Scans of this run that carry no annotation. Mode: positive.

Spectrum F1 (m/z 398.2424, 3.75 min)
other peaks (0-15%) at m/z 85.0335, 85.0896, 86.1033, 98.9914, 107.0925, 112.9874, 121.0722, 122.1116, 125.0007, 136.9386, 144.0469, 145.1249, 147.0238, 153.0288, 154.9413, 158.0375, 158.0625, 172.9542, 184.0630, 190.9692, 191.9559, 201.1616, 242.0197, 258.1519, 264.0015, 269.0220, 275.1635, 291.1755, 300.8653, 314.1756, 342.2419, 350.1343, 350.3423, 351.0173, 375.1623.
main peaks (15-100%) at m/z 398.2409.

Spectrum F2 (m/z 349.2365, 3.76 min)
other peaks (0-15%) at m/z 81.0438, 83.0892, 86.1044, 93.0774, 101.0645, 104.1127, 105.0752, 109.0850, 117.0773, 123.0793, 130.0829, 135.0013, 148.0901, 155.0079, 157.1083, 169.1034, 172.0885, 172.9523, 180.9605, 181.0435, 183.0777, 189.1679, 190.9710, 194.9802, 196.0226, 205.0680, 233.0705, 243.9096, 256.0914, 269.9254, 300.8224, 315.8503.
main peaks (15-100%) at m/z 107.0565, 175.0335, 347.2227, 349.2360.

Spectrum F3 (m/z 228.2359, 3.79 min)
other peaks (0-15%) at m/z 79.0632, 81.0762, 83.0915, 85.0705, 86.0675, 88.0799, 89.0863, 93.0237, 93.0762, 97.1081, 98.9666, 99.0874, 112.1171, 116.1148, 116.9733, 117.9858, 118.9731, 119.9793, 120.9703, 124.0244, 128.9738, 130.1290, 131.0573, 136.9579, 172.9980, 183.1502, 195.1154, 195.1395, 200.9511, 201.9500, 202.0813, 203.0582, 216.9969, 218.1187.
main peaks (15-100%) at m/z 102.0985, 228.2360.

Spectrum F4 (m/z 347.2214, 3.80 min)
other peaks (0-15%) at m/z 79.0614, 81.0794, 82.0442, 86.0271, 91.0431, 91.0623, 92.9712, 105.0826, 109.0356, 109.0736, 117.0759, 121.0411, 131.0954, 133.0764, 147.1204, 153.0071, 154.9463, 159.0905, 164.0132, 165.0778, 168.0942, 175.9192, 189.1676, 190.9369, 190.9681, 192.8349, 197.9813, 212.0730, 213.0491, 217.0810, 240.0975, 251.1836, 269.9214, 277.1019, 307.1156.
main peaks (15-100%) at m/z 347.2195.

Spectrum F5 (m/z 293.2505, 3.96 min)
other peaks (0-15%) at m/z 86.1029, 86.9955, 90.9822, 97.1052, 104.1135, 105.0750, 109.1040, 113.1058, 116.0081, 145.1037, 154.9316, 154.9521, 157.0042, 163.1125, 167.1518, 180.9606, 191.0758, 191.1803, 196.1715, 198.9762, 200.1947, 207.9812, 219.1772, 262.9220.
main peaks (15-100%) at m/z 79.0607, 80.0656, 81.0778, 82.0813, 93.0783, 95.0921, 110.1087, 118.9255, 133.1072, 134.1066, 172.9533, 190.9650.

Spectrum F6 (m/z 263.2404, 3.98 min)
other peaks (0-15%) at m/z 83.0922, 84.9702, 97.0759, 105.0766, 106.0535, 107.0917, 108.0921, 109.1082, 110.1084, 114.9588, 116.0093, 117.0792, 123.0885, 125.0184, 133.0094, 134.1150, 148.9926, 151.1533, 154.9413, 188.0212, 192.9088, 200.9043, 204.0506, 207.1769, 217.0523, 239.9362, 240.8812, 243.1448, 245.2322.
main peaks (15-100%) at m/z 79.0612, 81.0776, 91.0606, 93.0781, 95.0923, 124.0063, 149.1391.

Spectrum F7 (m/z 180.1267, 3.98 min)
main peaks (15-100%) at m/z 79.0620, 85.0245, 95.0900, 96.9763, 97.0545, 99.0006, 108.0647, 109.9973, 114.9110, 115.9954, 118.9520, 128.0024, 131.0927, 133.0127, 141.0237, 146.0195, 156.0354, 159.0375, 166.0584, 168.8121, 169.1217, 170.0535, 172.0339, 173.0517, 175.0302, 177.0465, 178.0446, 178.1233.

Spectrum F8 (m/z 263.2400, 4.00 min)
other peaks (0-15%) at m/z 79.0287, 83.0913, 86.1051, 91.0602, 94.0768, 95.0562, 96.0574, 106.0384, 116.9828, 142.9824, 151.1173, 151.1617, 152.9905, 161.1369, 163.1493, 165.1687, 167.0837, 177.1685, 189.1228, 223.0887, 228.0052, 246.2345, 246.9126, 250.0636, 251.0412.
main peaks (15-100%) at m/z 79.0612, 81.0780, 93.0779, 95.0922, 105.0750, 107.0924, 109.1040, 133.1073, 135.1237, 190.9658, 263.2367.

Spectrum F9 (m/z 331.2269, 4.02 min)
other peaks (0-15%) at m/z 81.0373, 81.0745, 86.0085, 98.9893, 116.9777, 117.0805, 120.0017, 127.9724, 133.0187, 145.0536, 147.0874, 148.0176, 148.0938, 161.0117, 166.0787, 167.0315, 167.1023, 172.9445, 188.0712, 189.0482, 189.8993, 202.8586, 211.8576, 219.9518, 220.8782, 225.9438, 317.1768, 329.0054.
main peaks (15-100%) at m/z 79.0623, 95.0542, 174.9352, 190.9633, 213.0780, 253.1081, 276.8808, 331.2279.

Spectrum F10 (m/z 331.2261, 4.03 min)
other peaks (0-15%) at m/z 81.0771, 83.0929, 91.0612, 95.0905, 105.0387, 106.0835, 124.0920, 131.0074, 131.9936, 137.9695, 139.0790, 146.9972, 172.9620, 176.0276, 179.0013, 188.0835, 189.0940, 199.9406, 204.8815, 207.0464, 218.9417, 232.0506, 241.1275, 241.9788, 246.9982, 249.9900, 256.2701, 257.1700, 260.8949, 267.8908, 285.1839, 295.9830, 317.1808, 329.2143.
main peaks (15-100%) at m/z 190.9627, 331.2259.

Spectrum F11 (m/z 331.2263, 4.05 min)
other peaks (0-15%) at m/z 79.0611, 82.0850, 83.0957, 86.1024, 94.0820, 107.0644, 122.9811, 124.0937, 136.9328, 139.9714, 141.0161, 141.1000, 154.0099, 159.0518, 161.1015, 161.1394, 165.1176, 173.9304, 174.9935, 175.0377, 178.1272, 178.9995, 203.1053, 205.0742, 208.9721, 229.9448, 232.1333, 242.8761, 284.1380, 287.1751, 308.9812, 316.9313, 329.2003, 329.2243.
main peaks (15-100%) at m/z 311.2014, 331.2253.

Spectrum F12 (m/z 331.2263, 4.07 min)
other peaks (0-15%) at m/z 75.0493, 78.9913, 79.0612, 81.0815, 83.0560, 91.0672, 95.0993, 98.0013, 105.0625, 105.0787, 107.0972, 110.1009, 115.0126, 115.9822, 119.9728, 131.9963, 133.1085, 135.1185, 140.9896, 161.0131, 173.0257, 174.0195, 177.0444, 185.9421, 188.9520, 190.9314, 193.0579, 195.0217, 207.1229, 255.8982, 320.9416, 329.2434.
main peaks (15-100%) at m/z 93.0778, 311.1987, 329.2019, 331.2285.

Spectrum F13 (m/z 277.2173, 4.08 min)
other peaks (0-15%) at m/z 80.0651, 92.0670, 96.0953, 97.0988, 97.1132, 98.1064, 105.0478, 105.0754, 107.0923, 114.0966, 119.0915, 136.1323, 137.1073, 139.1085, 147.0011, 153.0142, 163.1535, 172.9599, 174.9051, 177.1421, 184.0793, 187.0316, 208.1776, 224.2033, 242.1811, 245.2254, 264.1012.
main peaks (15-100%) at m/z 79.0599, 81.0774, 83.0922, 91.0614, 93.0790, 95.0910, 97.0712, 109.1096, 121.1077.

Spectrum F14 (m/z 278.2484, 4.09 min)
other peaks (0-15%) at m/z 82.0835, 84.0883, 86.0700, 97.0697, 97.1095, 100.0819, 105.0791, 107.0895, 111.0812, 121.1095, 123.1242, 133.1079, 147.1188, 149.1343, 151.1521, 165.1345, 167.1469, 171.1213, 179.1869, 183.9156, 189.1648, 193.1647, 226.2186, 228.9359, 243.1086, 245.2285, 247.2193.
main peaks (15-100%) at m/z 79.0613, 81.0769, 83.0935, 91.0610, 93.0766, 95.0914, 109.1083, 119.0925, 263.2426.

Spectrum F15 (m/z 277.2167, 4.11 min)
other peaks (0-15%) at m/z 74.9419, 79.0595, 84.0886, 91.0621, 93.0764, 95.0565, 97.0739, 98.0670, 98.1007, 99.0859, 105.0512, 107.0907, 108.9676, 109.1054, 131.9741, 135.1225, 137.1400, 139.1154, 149.0275, 163.0724, 165.1665, 181.1619, 190.9726, 192.9130, 199.1544, 203.9368, 210.8817, 210.9250, 215.9284, 245.2663, 263.2385.
main peaks (15-100%) at m/z 81.0775, 83.0916, 95.0930, 105.0756, 161.1336.

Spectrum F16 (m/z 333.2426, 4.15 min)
other peaks (0-15%) at m/z 86.9654, 92.0648, 93.0707, 95.0898, 96.9883, 97.9690, 138.9881, 144.0235, 144.9611, 147.0281, 147.0819, 159.0397, 166.1141, 167.0078, 169.0043, 169.1039, 171.0157, 193.0236, 195.0344, 203.1034, 207.1752, 227.1051, 233.0933, 245.2321, 262.2286, 263.1027, 268.1035, 282.2748, 288.8509, 317.2803.
main peaks (15-100%) at m/z 91.0605, 128.9916, 131.0073, 187.0080, 331.2247, 333.2404.

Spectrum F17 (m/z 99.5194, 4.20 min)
other peaks (0-15%) at m/z 74.9448, 98.0135.
main peaks (15-100%) at m/z 88.0105, 97.0182.

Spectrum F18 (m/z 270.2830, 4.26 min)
other peaks (0-15%) at m/z 81.0759, 83.0908, 94.9521, 95.0900, 97.0706, 104.9529, 121.9975, 136.0675, 168.0129, 220.1264, 230.1378.
main peaks (15-100%) at m/z 111.0935, 137.0523, 166.9875, 270.2813.

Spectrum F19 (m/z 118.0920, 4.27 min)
other peaks (0-15%) at m/z 76.9383, 77.9387, 93.9626, 104.9450, 115.9486.
main peaks (15-100%) at m/z 84.9592, 94.9501, 118.0898.

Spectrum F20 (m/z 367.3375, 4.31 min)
other peaks (0-15%) at m/z 91.0480, 96.0959, 99.0519, 106.0783, 115.0579, 130.0813, 137.1379, 151.1519, 161.1352, 171.1217, 187.1560, 193.1963, 199.1497, 213.1652, 217.8391, 280.1888.
main peaks (15-100%) at m/z 79.0626, 81.0769, 83.0925, 91.0633, 93.0776, 95.0921, 105.0747, 107.0916, 109.1051, 117.0758, 119.0939, 129.0736, 133.1061, 144.0958, 145.1064, 147.1212, 159.1230, 165.0206, 247.2515, 357.2262.

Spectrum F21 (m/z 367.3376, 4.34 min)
other peaks (0-15%) at m/z 80.0624, 82.0814, 97.1082, 107.0923, 119.0658, 129.0760, 144.0977, 158.1068, 172.1254, 200.1464.
main peaks (15-100%) at m/z 79.0610, 81.0764, 83.0938, 91.0609, 93.0775, 95.0937, 105.0767, 109.1071, 117.0744, 119.0897, 121.1084, 123.1221, 130.0822, 131.0912, 133.1049, 135.1234, 137.1388, 143.0912, 145.1061, 147.1202, 157.1084, 159.1219, 173.1367, 199.1501, 339.2313, 367.3389.

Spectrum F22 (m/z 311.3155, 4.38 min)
other peaks (0-15%) at m/z 97.1105.
main peaks (15-100%) at m/z 79.0611, 81.0776, 83.0930, 84.0949, 86.0688, 86.1018, 93.0790, 95.0907, 97.0695, 100.0825, 107.0927, 109.1068, 116.1156, 119.0365, 121.1195, 125.0997, 126.1068, 127.0367, 130.9943, 132.9981, 139.1207, 142.0844, 153.1316, 170.1590, 182.9385, 198.9801, 209.1545, 212.2025, 240.0745, 250.1884, 268.3000, 276.2846, 290.8566, 293.2881, 311.3163.

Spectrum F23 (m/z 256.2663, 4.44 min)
other peaks (0-15%) at m/z 79.0603, 83.0908, 84.0900, 88.0798, 95.0932, 96.0866, 98.1021, 102.0940, 104.0666, 106.0395, 116.1157, 119.0655, 130.1258, 134.9771, 149.9487, 152.9528, 168.0836, 169.9297, 219.2114, 233.9087, 234.9408, 238.2127, 238.2520, 239.1521, 252.9393.
main peaks (15-100%) at m/z 256.2654.

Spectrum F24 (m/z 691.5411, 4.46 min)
other peaks (0-15%) at m/z 87.1079, 95.0918, 98.9917, 143.0136, 185.0778.
main peaks (15-100%) at m/z 86.1032, 125.0049, 184.0780.

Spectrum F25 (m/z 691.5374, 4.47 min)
other peaks (0-15%) at m/z 104.1138, 185.0796, 688.4919.
main peaks (15-100%) at m/z 86.1037, 125.0048, 184.0779.

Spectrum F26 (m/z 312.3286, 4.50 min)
other peaks (0-15%) at m/z 75.9564, 83.0960, 92.0642, 95.0924, 109.1052, 111.0881, 112.9729, 114.0970, 118.9706, 123.1236, 131.9717, 133.1095, 142.0693, 147.9892, 156.0198, 185.9251, 195.1125, 197.0613, 212.2442, 246.8664, 246.9484, 247.0150, 276.0620, 277.2085, 299.1064, 302.1774, 306.9729, 307.9621, 310.3030.
main peaks (15-100%) at m/z 88.0824, 107.0901, 117.0801, 270.2872, 312.3277.

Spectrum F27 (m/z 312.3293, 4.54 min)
other peaks (0-15%) at m/z 83.0919, 85.1055, 91.0620, 95.0929, 98.1088, 100.0822, 112.9975, 125.9436, 127.0439, 144.0886, 155.0470, 157.0210, 174.0413, 183.0358, 184.8938, 186.9133, 211.9317, 233.2266, 237.0563, 237.1219, 241.9689, 269.1241, 269.1537, 270.2805, 276.8986, 284.3008, 285.9691, 293.2846, 310.3174.
main peaks (15-100%) at m/z 81.0740, 88.0808, 312.3293.

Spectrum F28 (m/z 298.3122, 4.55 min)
other peaks (0-15%) at m/z 79.0630, 82.0711, 83.0955, 92.9472, 95.0940, 119.0577, 133.9782, 161.1023, 162.1426, 173.9260, 204.9993, 226.9830, 232.9388, 238.0883, 257.2656, 296.2386.
main peaks (15-100%) at m/z 256.2715, 298.3141.

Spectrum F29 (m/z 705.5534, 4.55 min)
other peaks (0-15%) at m/z 104.1136, 185.0814, 439.2048, 705.5544.
main peaks (15-100%) at m/z 86.1037, 125.0052, 184.0776.

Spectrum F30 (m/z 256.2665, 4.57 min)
other peaks (0-15%) at m/z 84.0865, 89.0667, 93.0771, 97.1076, 102.0987, 110.1037, 130.9832, 131.0925, 144.1416, 158.1566, 161.0536, 187.8864, 208.8504, 214.0970, 238.8658, 242.0482, 252.9516.
main peaks (15-100%) at m/z 83.0926, 88.0851, 256.2656.

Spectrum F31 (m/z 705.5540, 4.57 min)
other peaks (0-15%) at m/z 87.1066, 104.1127, 185.0812, 705.5495.
main peaks (15-100%) at m/z 86.1033, 125.0050, 184.0773.

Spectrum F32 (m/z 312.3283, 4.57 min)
other peaks (0-15%) at m/z 84.0963, 88.0825, 97.0683, 101.0667, 115.9704, 117.0794, 122.1091, 135.0185, 135.0981, 135.1261, 139.9937, 154.9425, 156.0799, 156.9918, 172.9586, 173.0648, 186.9684, 201.0641, 235.2448, 254.8877, 268.0973, 298.3140.
main peaks (15-100%) at m/z 312.3289.

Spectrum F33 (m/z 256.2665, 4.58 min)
other peaks (0-15%) at m/z 79.0628, 82.0700, 83.0873, 85.1067, 91.0606, 102.0972, 103.9579, 109.1087, 112.1168, 116.0520, 136.9377, 137.1393, 140.9853, 153.0582, 160.1193, 167.0674, 168.0700, 172.1779, 190.0085, 210.9891, 221.8949, 226.8923, 240.2549.
main peaks (15-100%) at m/z 88.0826, 256.2683.

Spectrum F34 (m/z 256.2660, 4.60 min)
other peaks (0-15%) at m/z 79.0098, 79.0613, 81.0764, 86.0671, 95.0669, 102.0962, 131.0933, 132.9584, 133.0481, 145.9809, 154.0515, 157.0688, 173.0844, 199.1746, 210.8860, 214.2211, 235.9469, 238.2540, 239.1561, 240.0747, 249.1004, 252.9517.
main peaks (15-100%) at m/z 88.0806, 256.2655.

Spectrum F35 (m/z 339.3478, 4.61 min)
other peaks (0-15%) at m/z 80.0709, 94.0707, 106.0771, 118.9863, 125.0998, 126.1070, 135.1204, 181.1679, 184.0774, 206.1071, 268.2752, 297.3280, 339.3527.
main peaks (15-100%) at m/z 79.0621, 81.0764, 83.0917, 84.0873, 85.1085, 86.0675, 91.0612, 93.0735, 95.0915, 97.1070, 100.0834, 105.0497, 107.0920, 109.1074, 121.1070, 142.1677, 149.1381, 156.1456, 166.9404, 254.2515, 296.3321, 303.3053, 321.3164.

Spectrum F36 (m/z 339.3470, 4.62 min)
other peaks (0-15%) at m/z 83.0566, 85.1078, 105.0763, 111.0872, 113.0965, 125.1015, 128.1131, 128.1510, 142.1262, 156.1463, 178.1733, 184.1721, 226.2159, 298.3125, 303.3008, 304.3105, 311.8698.
main peaks (15-100%) at m/z 79.0622, 81.0777, 83.0922, 86.0657, 93.0771, 95.0924, 96.0851, 97.0722, 97.1077, 100.0824, 100.1217, 107.0926, 121.1082, 123.1225, 135.1211, 149.1420, 321.3175, 322.3187, 339.3505.

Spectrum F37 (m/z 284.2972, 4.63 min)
other peaks (0-15%) at m/z 74.9451, 81.0798, 82.0791, 83.0622, 83.0924, 84.0885, 86.0681, 93.0755, 95.0921, 97.0715, 97.1080, 97.9745, 98.0994, 100.0789, 104.9410, 105.0532, 107.0916, 109.1120, 110.1083, 110.9663, 111.1220, 125.1021, 126.1027, 149.1383, 158.0748, 163.0325, 164.1196, 175.1519, 181.1649, 184.1719, 197.1040, 209.1926, 243.2927, 266.2892, 282.2794.
main peaks (15-100%) at m/z 284.2977.

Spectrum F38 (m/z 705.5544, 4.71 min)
other peaks (0-15%) at m/z 104.1129, 185.0816, 327.0789, 439.2035, 495.2684.
main peaks (15-100%) at m/z 86.1039, 125.0048, 184.0777.

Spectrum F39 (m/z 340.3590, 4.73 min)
other peaks (0-15%) at m/z 79.0629, 81.0775, 85.1050, 91.0602, 93.0738, 96.0870, 99.1113, 105.0396, 107.0937, 118.0032, 125.0090, 128.1101, 135.1097, 146.1080, 149.1386, 179.1829, 181.1665, 184.0753, 197.0565, 205.1877, 212.1807, 247.0981, 279.2328, 282.2840, 308.8555, 321.3237, 338.1176, 338.2210.
main peaks (15-100%) at m/z 88.0817, 95.0918, 97.1087, 114.0942, 338.3487, 340.3593.

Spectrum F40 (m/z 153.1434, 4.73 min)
other peaks (0-15%) at m/z 84.0860, 96.0857, 110.9214, 113.0356.
main peaks (15-100%) at m/z 153.1434.

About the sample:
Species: Mus musculus
Instrument: impact
Treatment: uninfected control
Material: ear tissue, lesion-adjacent edge or matched edge
Time: 8 weeks post-infection
Extract: aqueous (50% methanol)
Data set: Leishmania major ear infection Apr 2017
Accession: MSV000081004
